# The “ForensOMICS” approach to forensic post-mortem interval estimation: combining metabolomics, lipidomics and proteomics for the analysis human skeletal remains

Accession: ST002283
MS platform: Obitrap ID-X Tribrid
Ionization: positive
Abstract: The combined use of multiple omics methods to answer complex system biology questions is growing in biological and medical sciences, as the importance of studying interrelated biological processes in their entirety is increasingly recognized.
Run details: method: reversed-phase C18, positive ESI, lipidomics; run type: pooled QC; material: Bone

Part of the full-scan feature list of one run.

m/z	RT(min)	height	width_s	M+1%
864.6903	7.17	1.1e6	7	81
811.6466	7.17	1.1e6	6	-
808.6272	7.17	1.0e6	6	68
557.4444	7.17	1.0e6	10	-
770.6120	7.17	9.6e5	8	54
439.3822	7.17	9.5e5	5	-
890.7055	7.17	9.4e5	30	-
724.5709	7.17	9.4e5	7	37
884.7131	7.17	9.1e5	7	74
601.4712	7.17	9.0e5	11	-
832.6320	7.17	8.9e5	8	44
968.7326	7.17	8.9e5	9	-
452.3583	7.17	8.8e5	13	-
776.5716	7.17	8.7e5	20	-
1004.7731	7.17	8.6e5	12	57
696.5400	7.17	8.6e5	5	44
628.4986	7.17	8.5e5	26	-
995.7555	7.17	8.3e5	7	-
912.7436	7.17	8.2e5	8	-
836.6584	7.17	8.0e5	7	72
505.4230	7.17	7.8e5	3	-
772.5835	7.17	7.4e5	5	-
781.6369	7.17	7.4e5	13	-
524.3764	7.17	7.0e5	6	-
862.6732	7.17	6.9e5	13	59
869.7230	7.17	6.9e5	6	-
854.7043	7.17	6.9e5	6	54
576.4976	7.17	6.5e5	5	-
614.4474	7.17	6.4e5	11	-
1000.7991	7.17	6.3e5	7	64
549.0613	7.17	6.3e5	6	-
906.6992	7.17	6.2e5	9	53
1008.7380	7.17	6.1e5	15	-
483.4404	7.17	5.8e5	2	-
425.3667	7.17	5.4e5	15	-
756.5969	7.17	5.4e5	7	-
898.6842	7.17	5.4e5	7	-
1009.8081	7.17	5.3e5	13	-
983.7139	7.17	5.2e5	11	-
999.7868	7.17	4.6e5	10	-
539.0490	7.17	4.5e5	12	-
469.3607	7.17	4.3e5	30	-
1011.8233	7.17	4.2e5	5	-
429.3727	7.17	4.2e5	4	-
741.6055	7.17	4.2e5	5	-
752.6014	7.17	4.1e5	10	-
933.7183	7.17	4.1e5	9	-
957.6979	7.17	4.1e5	29	-
1023.7858	7.17	4.0e5	9	-
497.4241	7.17	3.8e5	23	-
773.6195	7.17	3.7e5	22	-
395.3565	7.17	3.7e5	9	-
598.4516	7.17	3.6e5	15	-
778.6184	7.17	3.6e5	12	-
1040.8287	7.18	9.3e5	9	65
984.8022	7.18	7.1e5	13	45
843.5827	7.18	5.9e5	6	60
702.4995	7.18	4.3e5	8	-
740.6028	7.18	4.0e5	7	-
569.4532	7.19	1.3e6	3	-
939.6873	7.19	1.2e6	10	-
657.5851	7.19	1.0e6	9	51
913.6723	7.19	9.1e5	9	63
1066.8467	7.19	8.1e5	7	-
568.4928	7.19	7.1e5	3	-
985.7326	7.19	6.4e5	10	-
556.5288	7.19	5.7e5	5	-
871.6616	7.19	5.3e5	9	-
766.5805	7.19	3.6e5	7	-
861.6664	7.20	9.0e5	7	-
588.5087	7.20	3.6e5	4	-
855.6700	7.20	3.6e5	8	-
546.4852	7.22	1.2e6	5	39
655.5692	7.22	9.3e5	10	-
852.6523	7.22	7.4e5	9	-
940.6926	7.22	6.9e5	12	-
1067.8505	7.22	6.4e5	10	-
1017.7538	7.22	4.8e5	7	-
1043.7707	7.22	3.8e5	13	-
615.5813	7.22	3.8e5	5	-
1097.7943	7.22	3.6e5	16	-
497.4238	7.25	3.9e5	60	-
862.2491	7.26	5.0e5	7	82
509.4564	7.26	4.9e5	7	-
942.7047	7.26	4.8e5	9	-
636.4455	7.26	4.1e5	6	-
583.0750	7.26	4.1e5	22	-
660.5204	7.26	3.7e5	13	-
834.2181	7.27	1.3e6	9	75
922.6661	7.27	3.5e5	9	-
604.5293	7.28	1.5e6	9	42
719.6052	7.29	1.7e6	7	36
744.5877	7.29	1.6e6	7	37
632.5241	7.29	1.0e6	6	34
814.6735	7.29	4.0e5	24	-
660.5555	7.29	3.7e5	2	-
804.6021	7.29	3.6e5	39	-
422.3478	7.29	3.5e5	32	-
554.5133	7.29	7.7e5	10	44
710.5915	7.29	5.1e5	12	-
